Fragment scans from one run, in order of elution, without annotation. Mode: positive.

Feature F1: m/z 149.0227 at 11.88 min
117.0157 (Intensität 100) 121.0303 (Intensität 93) 93.1264 (Intensität 24) 118.9510 (Intensität 21) 107.1278 (Intensität 20) 131.1284 (Intensität 16) 105.1034 (Intensität 13) 133.1237 (Intensität 7) 144.9112 (Intensität 4) 85.0072 (Intensität 4) 91.0806 (Intensität 3) 122.0772 (Intensität 3) 128.9673 (Intensität 3) 134.0419 (Intensität 2)

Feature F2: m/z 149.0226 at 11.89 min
116.9514 (Intensität 100) 121.0268 (Intensität 77) 119.0365 (Intensität 31) 130.9914 (Intensität 9) 135.1070 (Intensität 7) 85.0267 (Intensität 6) 122.0828 (Intensität 5) 105.1450 (Intensität 4) 117.8414 (Intensität 3) 102.9869 (Intensität 2) 129.1670 (Intensität 2) 89.1114 (Intensität 2) 66.9959 (Intensität 2) 144.9279 (Intensität 2)

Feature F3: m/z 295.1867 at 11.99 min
232.9196 (Intensität 100) 277.2572 (Intensität 64) 183.0098 (Intensität 48) 263.2506 (Intensität 21) 265.0744 (Intensität 9) 267.2319 (Intensität 7) 259.2020 (Intensität 7) 249.2625 (Intensität 6) 251.1583 (Intensität 5) 223.0066 (Intensität 4) 262.2464 (Intensität 4) 252.2762 (Intensität 4) 236.9550 (Intensität 4) 280.2779 (Intensität 3)

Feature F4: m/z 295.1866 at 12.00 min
232.8986 (Intensität 100) 183.0916 (Intensität 91) 277.2802 (Intensität 66) 263.1875 (Intensität 30) 265.0758 (Intensität 16) 251.1275 (Intensität 9) 264.2958 (Intensität 7) 259.0825 (Intensität 6) 253.1979 (Intensität 5) 262.3127 (Intensität 5) 280.2949 (Intensität 5) 249.2610 (Intensität 5) 223.1074 (Intensität 5) 235.1419 (Intensität 5)

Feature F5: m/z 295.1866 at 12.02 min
183.0280 (Intensität 100) 232.9196 (Intensität 78) 277.2544 (Intensität 66) 265.0936 (Intensität 11) 251.0771 (Intensität 8) 263.2170 (Intensität 7) 267.3299 (Intensität 7) 264.2065 (Intensität 6) 250.2595 (Intensität 6) 249.1571 (Intensität 5) 161.1460 (Intensität 4) 233.9135 (Intensität 4) 235.0499 (Intensität 4) 202.9985 (Intensität 4)

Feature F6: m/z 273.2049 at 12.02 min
161.0444 (Intensität 100) 143.0663 (Intensität 75) 241.1996 (Intensität 16) 129.0431 (Intensität 5) 111.0658 (Intensität 4) 255.2992 (Intensität 3) 230.2070 (Intensität 3) 228.1924 (Intensität 2) 245.1482 (Intensität 2) 229.1613 (Intensität 2) 227.1509 (Intensität 2) 215.1387 (Intensität 2) 243.0995 (Intensität 1) 162.0403 (Intensität 1)

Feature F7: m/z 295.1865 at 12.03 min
183.0778 (Intensität 100) 232.9387 (Intensität 49) 277.3083 (Intensität 40) 263.3035 (Intensität 11) 265.1375 (Intensität 8) 252.2363 (Intensität 6) 251.2813 (Intensität 6) 267.3156 (Intensität 4) 285.2826 (Intensität 4) 280.1549 (Intensität 3) 221.2116 (Intensität 3) 235.1531 (Intensität 3) 264.2107 (Intensität 3) 266.2775 (Intensität 3)

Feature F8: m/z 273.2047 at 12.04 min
161.0330 (Intensität 100) 143.0671 (Intensität 83) 241.1440 (Intensität 18) 129.1368 (Intensität 6) 111.0794 (Intensität 5) 255.1979 (Intensität 4) 229.1890 (Intensität 3) 227.2068 (Intensität 3) 215.1372 (Intensität 2) 245.1684 (Intensität 2) 230.2005 (Intensität 2) 216.1701 (Intensität 1) 228.1616 (Intensität 1)

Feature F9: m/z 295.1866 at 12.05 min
183.0753 (Intensität 100) 232.8843 (Intensität 42) 277.3431 (Intensität 31) 263.2532 (Intensität 13) 265.1563 (Intensität 8) 199.0948 (Intensität 5) 251.0339 (Intensität 5) 223.0658 (Intensität 5) 264.1550 (Intensität 4) 169.1725 (Intensität 4) 234.0233 (Intensität 3) 280.2666 (Intensität 3) 211.2379 (Intensität 2) 287.0905 (Intensität 2)

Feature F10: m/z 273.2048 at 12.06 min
161.0853 (Intensität 100) 143.0681 (Intensität 72) 241.1967 (Intensität 18) 129.0637 (Intensität 6) 111.1487 (Intensität 3) 229.1451 (Intensität 3) 228.1706 (Intensität 2) 245.2661 (Intensität 2) 227.1991 (Intensität 2) 215.2362 (Intensität 1) 230.1506 (Intensität 1)

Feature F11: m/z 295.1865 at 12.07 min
183.0364 (Intensität 100) 232.8704 (Intensität 63) 277.2391 (Intensität 39) 263.2352 (Intensität 13) 265.0971 (Intensität 10) 264.2918 (Intensität 5) 259.1902 (Intensität 5) 237.1854 (Intensität 4) 267.1880 (Intensität 4) 253.1396 (Intensität 4) 233.9049 (Intensität 4) 279.1407 (Intensität 4) 218.9604 (Intensität 4) 280.2610 (Intensität 3)

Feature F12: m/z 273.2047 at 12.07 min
161.1037 (Intensität 100) 143.0844 (Intensität 74) 241.1486 (Intensität 18) 129.0515 (Intensität 7) 255.2367 (Intensität 5) 111.0818 (Intensität 4) 230.2117 (Intensität 3) 229.1449 (Intensität 2) 228.2645 (Intensität 2) 215.2198 (Intensität 1) 245.0725 (Intensität 1) 243.0875 (Intensität 1) 227.2447 (Intensität 1)

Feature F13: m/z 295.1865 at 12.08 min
183.0847 (Intensität 100) 232.8919 (Intensität 74) 277.2654 (Intensität 60) 263.2448 (Intensität 17) 265.2054 (Intensität 12) 251.0970 (Intensität 9) 249.2210 (Intensität 8) 267.0887 (Intensität 8) 278.3142 (Intensität 6) 239.2152 (Intensität 5) 279.1834 (Intensität 5) 262.2892 (Intensität 5) 238.2177 (Intensität 5) 252.2866 (Intensität 4)

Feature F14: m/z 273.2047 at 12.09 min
161.0956 (Intensität 100) 143.0567 (Intensität 68) 241.1255 (Intensität 14) 129.0423 (Intensität 6) 111.0246 (Intensität 4) 229.0408 (Intensität 2) 227.1037 (Intensität 2) 243.1752 (Intensität 2) 228.1111 (Intensität 2) 230.1243 (Intensität 1) 245.1524 (Intensität 1) 242.1800 (Intensität 1)

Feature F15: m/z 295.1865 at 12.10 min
183.0343 (Intensität 100) 232.9355 (Intensität 90) 277.2426 (Intensität 44) 265.2036 (Intensität 15) 263.1474 (Intensität 12) 251.2077 (Intensität 9) 235.2714 (Intensität 8) 278.3297 (Intensität 8) 223.1721 (Intensität 7) 218.9207 (Intensität 5) 252.1664 (Intensität 5) 259.2737 (Intensität 5) 238.3027 (Intensität 4) 234.0322 (Intensität 4)

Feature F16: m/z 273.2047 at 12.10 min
161.0395 (Intensität 100) 143.0315 (Intensität 65) 241.1766 (Intensität 14) 129.0497 (Intensität 5) 255.2229 (Intensität 4) 111.0351 (Intensität 4) 227.1741 (Intensität 3) 230.2019 (Intensität 3) 229.1703 (Intensität 2) 243.1210 (Intensität 2) 228.1456 (Intensität 2) 231.1474 (Intensität 1) 245.0662 (Intensität 1) 215.2416 (Intensität 1)

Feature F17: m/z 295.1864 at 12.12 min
183.0219 (Intensität 100) 232.8966 (Intensität 61) 277.2905 (Intensität 31) 263.3032 (Intensität 16) 251.1359 (Intensität 8) 265.0989 (Intensität 7) 264.2759 (Intensität 6) 249.2438 (Intensität 6) 276.3223 (Intensität 5) 223.2015 (Intensität 5) 267.1436 (Intensität 4) 209.0865 (Intensität 4) 278.2375 (Intensität 4) 250.2366 (Intensität 4)

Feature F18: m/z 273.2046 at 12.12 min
161.0908 (Intensität 100) 143.0736 (Intensität 70) 241.1900 (Intensität 17) 255.2963 (Intensität 7) 129.0995 (Intensität 6) 111.0916 (Intensität 4) 245.2065 (Intensität 3) 228.2461 (Intensität 3) 227.2538 (Intensität 3) 229.2903 (Intensität 3) 230.2752 (Intensität 2) 231.2890 (Intensität 1) 162.0412 (Intensität 1) 243.1415 (Intensität 1)

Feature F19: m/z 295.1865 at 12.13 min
183.0630 (Intensität 100) 232.8930 (Intensität 77) 277.2610 (Intensität 48) 263.2739 (Intensität 22) 265.1095 (Intensität 15) 251.2116 (Intensität 12) 234.0719 (Intensität 8) 250.2594 (Intensität 6) 266.2069 (Intensität 6) 267.2648 (Intensität 5) 264.1004 (Intensität 4) 238.1562 (Intensität 4) 253.1670 (Intensität 4) 280.2273 (Intensität 4)

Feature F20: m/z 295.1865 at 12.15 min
232.9266 (Intensität 100) 183.0787 (Intensität 62) 277.2857 (Intensität 25) 263.1373 (Intensität 14) 265.2591 (Intensität 11) 252.1315 (Intensität 6) 251.0971 (Intensität 5) 237.1017 (Intensität 5) 249.2422 (Intensität 4) 234.2357 (Intensität 4) 278.1909 (Intensität 4) 279.1982 (Intensität 4) 280.3133 (Intensität 4) 267.1964 (Intensität 4)

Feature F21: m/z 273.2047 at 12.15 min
161.0769 (Intensität 100) 143.0546 (Intensität 77) 241.1680 (Intensität 15) 129.0405 (Intensität 7) 111.0429 (Intensität 5) 255.2674 (Intensität 3) 243.1058 (Intensität 3) 227.2224 (Intensität 2) 230.1066 (Intensität 2) 231.1747 (Intensität 2) 245.1235 (Intensität 2) 228.2055 (Intensität 2) 215.2379 (Intensität 2) 229.1040 (Intensität 2)

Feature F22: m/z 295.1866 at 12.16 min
232.9149 (Intensität 100) 183.0584 (Intensität 96) 265.1161 (Intensität 19) 262.9724 (Intensität 16) 238.2772 (Intensität 8) 251.1049 (Intensität 8) 264.1761 (Intensität 7) 253.2576 (Intensität 6) 237.2129 (Intensität 5) 223.1533 (Intensität 5) 233.8724 (Intensität 5) 259.2786 (Intensität 5) 250.2413 (Intensität 4) 218.9455 (Intensität 4)

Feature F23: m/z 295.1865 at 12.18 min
232.9160 (Intensität 100) 183.0921 (Intensität 81) 265.1221 (Intensität 12) 263.2387 (Intensität 11) 250.2016 (Intensität 7) 251.0786 (Intensität 6) 276.7424 (Intensität 6) 234.0297 (Intensität 5) 223.0593 (Intensität 5) 238.2655 (Intensität 4) 279.2809 (Intensität 4) 254.2170 (Intensität 4) 264.3153 (Intensität 4) 237.2987 (Intensität 4)

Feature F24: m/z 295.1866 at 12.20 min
232.8681 (Intensität 100) 183.0901 (Intensität 89) 277.3220 (Intensität 30) 265.0674 (Intensität 15) 263.2537 (Intensität 11) 251.0087 (Intensität 9) 264.2692 (Intensität 7) 267.2179 (Intensität 5) 279.3420 (Intensität 5) 266.3196 (Intensität 4) 218.8193 (Intensität 4) 223.1127 (Intensität 4) 233.9028 (Intensität 4) 245.2138 (Intensität 3)

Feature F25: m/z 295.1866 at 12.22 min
232.8688 (Intensität 100) 183.0463 (Intensität 70) 277.2798 (Intensität 27) 265.1635 (Intensität 8) 251.3127 (Intensität 6) 267.2512 (Intensität 5) 266.0626 (Intensität 4) 223.0764 (Intensität 3) 252.2830 (Intensität 3) 280.2326 (Intensität 3) 225.2544 (Intensität 3) 238.1916 (Intensität 2) 253.2155 (Intensität 2) 239.1642 (Intensität 2)

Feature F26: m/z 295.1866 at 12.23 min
232.9180 (Intensität 100) 183.0515 (Intensität 65) 277.2841 (Intensität 38) 263.1814 (Intensität 18) 264.3061 (Intensität 9) 265.1927 (Intensität 9) 251.1849 (Intensität 8) 223.1761 (Intensität 8) 233.9893 (Intensität 7) 245.2704 (Intensität 6) 219.0697 (Intensität 5) 266.7700 (Intensität 5) 252.2828 (Intensität 4) 237.2694 (Intensität 3)

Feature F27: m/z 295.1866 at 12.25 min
232.8866 (Intensität 100) 183.0559 (Intensität 64) 277.2580 (Intensität 33) 263.1670 (Intensität 19) 265.1143 (Intensität 11) 251.1335 (Intensität 8) 262.2299 (Intensität 6) 238.2754 (Intensität 6) 250.3124 (Intensität 5) 233.9425 (Intensität 5) 249.2578 (Intensität 5) 179.1752 (Intensität 4) 223.0524 (Intensität 4) 279.1141 (Intensität 4)

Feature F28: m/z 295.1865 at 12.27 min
232.9155 (Intensität 100) 183.0354 (Intensität 42) 277.2219 (Intensität 23) 263.2186 (Intensität 17) 265.1439 (Intensität 11) 251.0977 (Intensität 7) 233.9110 (Intensität 5) 264.1590 (Intensität 5) 280.3033 (Intensität 5) 239.2310 (Intensität 4) 279.2866 (Intensität 4) 237.1672 (Intensität 4) 267.1584 (Intensität 3) 199.1046 (Intensität 3)

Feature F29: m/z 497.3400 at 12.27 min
478.6667 (Intensität 100) 479.5319 (Intensität 59) 185.1848 (Intensität 4) 480.3734 (Intensität 2) 258.1938 (Intensität 1)

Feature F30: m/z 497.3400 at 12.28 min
478.6747 (Intensität 100) 479.5588 (Intensität 65) 185.1841 (Intensität 4) 480.3744 (Intensität 2) 258.2728 (Intensität 1)

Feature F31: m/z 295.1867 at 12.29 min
232.9258 (Intensität 100) 183.0674 (Intensität 39) 277.2621 (Intensität 20) 263.2613 (Intensität 16) 251.1335 (Intensität 8) 265.0925 (Intensität 7) 267.2733 (Intensität 6) 233.9000 (Intensität 6) 219.0191 (Intensität 4) 280.2606 (Intensität 4) 264.2269 (Intensität 3) 252.1924 (Intensität 3) 223.0590 (Intensität 3) 221.2687 (Intensität 3)

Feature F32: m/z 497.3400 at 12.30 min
478.6690 (Intensität 100) 479.5547 (Intensität 49) 185.1338 (Intensität 4)

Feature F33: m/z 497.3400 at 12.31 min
478.6716 (Intensität 100) 479.5286 (Intensität 61) 185.1246 (Intensität 4)

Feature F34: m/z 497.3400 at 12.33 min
478.6638 (Intensität 100) 479.4872 (Intensität 52) 185.0905 (Intensität 4)

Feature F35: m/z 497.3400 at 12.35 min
478.6502 (Intensität 100) 479.4176 (Intensität 26) 185.0779 (Intensität 3)

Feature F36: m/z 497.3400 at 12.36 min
478.6552 (Intensität 100) 479.4174 (Intensität 36) 185.1068 (Intensität 3)

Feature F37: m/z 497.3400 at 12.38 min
478.5753 (Intensität 100) 184.0782 (Intensität 29) 479.3566 (Intensität 29) 185.0466 (Intensität 3) 479.9655 (Intensität 1)

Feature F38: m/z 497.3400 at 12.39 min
478.6557 (Intensität 100) 479.3982 (Intensität 27) 185.1384 (Intensität 2) 480.0673 (Intensität 1)

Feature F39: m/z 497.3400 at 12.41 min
478.6771 (Intensität 100) 479.5596 (Intensität 59) 185.1154 (Intensität 3)

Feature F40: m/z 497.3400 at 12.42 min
478.6682 (Intensität 100) 479.3799 (Intensität 26) 185.0651 (Intensität 3)

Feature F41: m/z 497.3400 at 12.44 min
478.6508 (Intensität 100) 479.4188 (Intensität 26) 185.1467 (Intensität 2)

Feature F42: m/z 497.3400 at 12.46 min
478.7012 (Intensität 100) 479.4188 (Intensität 36) 185.1096 (Intensität 4)

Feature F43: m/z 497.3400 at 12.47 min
478.6546 (Intensität 100) 479.4300 (Intensität 40) 185.0924 (Intensität 4)

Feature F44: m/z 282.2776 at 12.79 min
265.3168 (Intensität 100) 247.3034 (Intensität 83) 149.1507 (Intensität 11) 163.1687 (Intensität 8) 135.1442 (Intensität 7) 177.1769 (Intensität 6) 111.1446 (Intensität 6) 109.1405 (Intensität 6) 95.1066 (Intensität 5) 212.2020 (Intensität 5) 97.1279 (Intensität 5) 198.1551 (Intensität 5) 128.1355 (Intensität 5) 184.1836 (Intensität 5)

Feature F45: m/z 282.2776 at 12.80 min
265.3155 (Intensität 100) 247.2931 (Intensität 79) 149.1429 (Intensität 10) 163.1740 (Intensität 8) 135.1719 (Intensität 7) 177.1776 (Intensität 7) 97.1199 (Intensität 6) 95.1316 (Intensität 5) 191.1486 (Intensität 5) 151.1420 (Intensität 5) 109.1316 (Intensität 4) 165.1890 (Intensität 4) 198.1721 (Intensität 4) 184.1731 (Intensität 4)

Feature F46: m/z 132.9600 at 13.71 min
101.0205 (Intensität 100) 88.9587 (Intensität 88) 105.0587 (Intensität 11) 88.0927 (Intensität 4) 91.1270 (Intensität 4) 103.0693 (Intensität 3) 89.9530 (Intensität 2) 115.1021 (Intensität 2) 102.0261 (Intensität 2) 119.0598 (Intensität 1) 100.0054 (Intensität 1)

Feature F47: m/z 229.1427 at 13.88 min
211.1391 (Intensität 100) 147.0725 (Intensität 44) 129.1021 (Intensität 42) 193.1075 (Intensität 13) 197.0634 (Intensität 11) 199.1077 (Intensität 8) 111.1151 (Intensität 7) 187.1935 (Intensität 6) 141.1357 (Intensität 4) 201.1678 (Intensität 3) 101.1357 (Intensität 3) 185.1296 (Intensität 3) 173.1890 (Intensität 3) 186.1164 (Intensität 2)

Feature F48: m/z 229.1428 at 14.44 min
211.1692 (Intensität 100) 147.1310 (Intensität 44) 129.1012 (Intensität 35) 193.1486 (Intensität 12) 197.0569 (Intensität 9) 111.1151 (Intensität 9) 198.9807 (Intensität 7) 201.1717 (Intensität 5) 141.1355 (Intensität 4) 187.1622 (Intensität 4) 184.9726 (Intensität 3) 173.0886 (Intensität 2) 183.1176 (Intensität 2) 212.1327 (Intensität 2)

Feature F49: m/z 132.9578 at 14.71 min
88.9916 (Intensität 100) 101.0287 (Intensität 93) 87.0836 (Intensität 10) 88.0868 (Intensität 5) 90.0564 (Intensität 3) 119.0807 (Intensität 3) 115.1064 (Intensität 2) 91.0937 (Intensität 2) 103.0973 (Intensität 2)

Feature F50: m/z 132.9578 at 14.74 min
89.0009 (Intensität 100) 101.0466 (Intensität 85) 105.1188 (Intensität 12) 87.0292 (Intensität 9) 115.1130 (Intensität 3) 91.1225 (Intensität 3) 90.0040 (Intensität 2) 119.1458 (Intensität 2) 102.0573 (Intensität 1)

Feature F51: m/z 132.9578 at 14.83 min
88.9476 (Intensität 100) 101.0425 (Intensität 85) 105.1117 (Intensität 12) 87.0257 (Intensität 9) 88.0176 (Intensität 4) 118.9708 (Intensität 3) 102.9816 (Intensität 2) 115.0803 (Intensität 2) 90.0533 (Intensität 2) 97.0889 (Intensität 1) 101.9774 (Intensität 1) 100.1135 (Intensität 1)

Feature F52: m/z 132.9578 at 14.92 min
88.9545 (Intensität 100) 101.0247 (Intensität 79) 105.0839 (Intensität 7) 88.0798 (Intensität 7) 119.1300 (Intensität 4) 90.0972 (Intensität 4) 91.0993 (Intensität 3) 115.0846 (Intensität 3) 103.0929 (Intensität 2) 99.9922 (Intensität 2) 97.0934 (Intensität 1)

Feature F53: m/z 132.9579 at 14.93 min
88.9572 (Intensität 100) 101.0663 (Intensität 80) 87.0168 (Intensität 11) 105.0665 (Intensität 7) 86.1163 (Intensität 7) 119.0960 (Intensität 4) 115.0199 (Intensität 2) 89.9986 (Intensität 2) 103.0627 (Intensität 2) 97.1211 (Intensität 1)

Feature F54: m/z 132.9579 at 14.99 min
88.9677 (Intensität 100) 101.0456 (Intensität 82) 87.1055 (Intensität 10) 105.1457 (Intensität 8) 90.0610 (Intensität 3) 119.0713 (Intensität 2) 115.1533 (Intensität 2) 103.0229 (Intensität 2) 104.0005 (Intensität 1)

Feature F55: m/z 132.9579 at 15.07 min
88.9919 (Intensität 100) 101.0432 (Intensität 75) 87.0360 (Intensität 12) 105.0802 (Intensität 7) 86.1233 (Intensität 4) 89.9445 (Intensität 4) 115.0602 (Intensität 3) 119.1100 (Intensität 3) 103.0810 (Intensität 2) 114.1103 (Intensität 2) 100.0375 (Intensität 1)

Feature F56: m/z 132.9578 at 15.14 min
88.9725 (Intensität 100) 101.0427 (Intensität 77) 87.0081 (Intensität 11) 105.1350 (Intensität 7) 88.0580 (Intensität 6) 103.0501 (Intensität 3) 91.1238 (Intensität 3) 115.0895 (Intensität 2) 90.0273 (Intensität 2) 119.0221 (Intensität 1) 97.0835 (Intensität 1)

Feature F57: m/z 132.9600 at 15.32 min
88.9978 (Intensität 100) 101.0249 (Intensität 62) 87.0411 (Intensität 10) 105.1385 (Intensität 8) 88.0371 (Intensität 5) 118.9613 (Intensität 3) 89.9791 (Intensität 2) 91.1118 (Intensität 2) 103.0645 (Intensität 2) 99.9889 (Intensität 1)

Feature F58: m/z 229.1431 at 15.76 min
211.1305 (Intensität 100) 147.0436 (Intensität 45) 129.1019 (Intensität 43) 193.1199 (Intensität 11) 197.1209 (Intensität 9) 111.0885 (Intensität 8) 198.9871 (Intensität 6) 141.1551 (Intensität 4) 183.1287 (Intensität 3) 185.0607 (Intensität 2) 187.1564 (Intensität 2) 117.1090 (Intensität 2) 201.0754 (Intensität 2) 212.0042 (Intensität 1)

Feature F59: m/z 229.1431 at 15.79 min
211.1757 (Intensität 100) 147.0777 (Intensität 47) 129.1006 (Intensität 36) 193.1654 (Intensität 12) 197.0362 (Intensität 10) 111.1161 (Intensität 7) 141.1111 (Intensität 5) 198.9250 (Intensität 5) 83.1200 (Intensität 5) 201.0413 (Intensität 3) 183.0821 (Intensität 3) 185.1187 (Intensität 2) 173.1711 (Intensität 2) 186.0973 (Intensität 2)

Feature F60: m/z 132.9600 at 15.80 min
88.9542 (Intensität 100) 101.0366 (Intensität 59) 87.0365 (Intensität 11) 105.0248 (Intensität 6) 86.1119 (Intensität 5) 88.0308 (Intensität 3) 90.0271 (Intensität 2) 119.0549 (Intensität 2) 103.0730 (Intensität 2) 100.0813 (Intensität 2) 116.1089 (Intensität 1) 97.0766 (Intensität 1)

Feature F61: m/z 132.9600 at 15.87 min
88.9742 (Intensität 100) 101.0510 (Intensität 53) 87.0323 (Intensität 11) 105.1024 (Intensität 6) 88.0296 (Intensität 4) 90.0524 (Intensität 2) 119.0578 (Intensität 2) 115.0649 (Intensität 2) 103.0879 (Intensität 1)

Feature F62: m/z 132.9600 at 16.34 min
88.9756 (Intensität 100) 101.0437 (Intensität 43) 87.1179 (Intensität 11) 105.1301 (Intensität 5) 88.1140 (Intensität 3) 89.9671 (Intensität 3) 103.0591 (Intensität 2) 115.0820 (Intensität 2) 91.0739 (Intensität 1)

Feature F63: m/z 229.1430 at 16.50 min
211.1665 (Intensität 100) 147.0831 (Intensität 45) 129.1004 (Intensität 34) 193.1679 (Intensität 11) 197.0871 (Intensität 9) 111.1186 (Intensität 8) 141.1669 (Intensität 5) 198.9991 (Intensität 5) 183.1631 (Intensität 3) 185.1469 (Intensität 2) 201.0754 (Intensität 2) 117.1186 (Intensität 1) 173.0945 (Intensität 1) 212.0891 (Intensität 1)

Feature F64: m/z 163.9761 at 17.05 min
131.9368 (Intensität 100) 133.9654 (Intensität 46) 117.9757 (Intensität 18) 135.0743 (Intensität 4) 133.0650 (Intensität 4) 136.0559 (Intensität 3) 131.0163 (Intensität 2) 119.0280 (Intensität 2) 114.0265 (Intensität 2) 104.9617 (Intensität 1) 103.9945 (Intensität 1) 150.0527 (Intensität 1)

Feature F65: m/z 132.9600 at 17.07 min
89.0184 (Intensität 100) 101.0691 (Intensität 33) 105.0631 (Intensität 5) 89.9756 (Intensität 3) 115.1246 (Intensität 2) 119.1415 (Intensität 1)

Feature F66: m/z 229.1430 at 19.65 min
211.0939 (Intensität 100) 147.0466 (Intensität 50) 129.1030 (Intensität 39) 193.0774 (Intensität 11) 111.0700 (Intensität 7) 83.0974 (Intensität 5) 196.9511 (Intensität 5) 141.1010 (Intensität 4) 183.0205 (Intensität 3) 101.1229 (Intensität 3) 185.1156 (Intensität 2) 199.0292 (Intensität 2) 201.1557 (Intensität 1)

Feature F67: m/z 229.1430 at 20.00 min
211.1281 (Intensität 100) 147.0535 (Intensität 42) 129.1011 (Intensität 40) 193.1199 (Intensität 11) 111.0544 (Intensität 8) 83.0904 (Intensität 5) 197.0312 (Intensität 5) 141.1206 (Intensität 4) 101.1225 (Intensität 3) 198.9399 (Intensität 2) 183.0194 (Intensität 2) 185.0940 (Intensität 1) 117.0651 (Intensität 1) 201.0919 (Intensität 1)

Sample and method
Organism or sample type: Homo sapiens
Acquired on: LTQ Orbitrap Velos (Thermo Scientific)
Study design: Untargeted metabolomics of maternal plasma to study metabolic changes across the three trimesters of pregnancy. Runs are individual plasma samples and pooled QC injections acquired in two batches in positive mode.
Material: maternal plasma
Dataset: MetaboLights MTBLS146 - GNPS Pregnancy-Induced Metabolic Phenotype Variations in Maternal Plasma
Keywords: Homo sapiens
Repository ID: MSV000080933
